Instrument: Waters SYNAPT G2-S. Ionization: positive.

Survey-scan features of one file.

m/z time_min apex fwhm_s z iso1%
432.2800 24.11 4.5e2 41 - -
297.2186 24.11 4.1e2 32 - -
760.5749 24.17 6.4e2 53 - -
345.1655 24.17 5.3e2 124 - -
705.4862 24.17 5.1e2 46 - -
605.3872 24.17 5.1e2 29 - -
831.6814 24.25 2.3e3 112 - -
366.1599 24.25 9.3e2 132 - -
723.5029 24.25 8.1e2 29 - -
278.9526 24.25 7.5e2 156 - -
260.7613 24.25 6.7e2 46 - -
479.2716 24.25 6.2e2 75 - -
849.4434 24.25 5.8e2 284 - -
225.1966 24.25 5.4e2 49 - -
809.5635 24.25 4.9e2 32 - -
270.3156 24.25 4.6e2 49 - -
844.6860 24.31 1.5e3 37 - -
731.5236 24.31 7.7e2 112 - -
607.3953 24.31 7.7e2 32 - -
829.6461 24.31 7.7e2 29 - -
750.5122 24.31 5.3e2 29 - -
290.2095 24.31 4.5e2 32 - -
499.1503 24.39 1.6e3 239 1 30
845.7054 24.39 1.5e3 32 - -
835.5936 24.39 8.9e2 49 - -
751.4920 24.39 3.6e2 34 - -
308.1896 24.45 6.6e2 49 - -
790.5849 24.45 5.9e2 46 - -
787.5761 24.45 5.2e2 61 - -
577.5155 24.45 4.9e2 58 - -
818.6847 24.51 5.0e2 25 - -
709.4391 24.51 4.9e2 34 - -
843.6685 24.59 2.0e3 41 - -
383.2496 24.59 7.5e2 99 - -
810.7468 24.59 6.8e2 20 - -
781.1353 24.73 1.3e3 12 - -
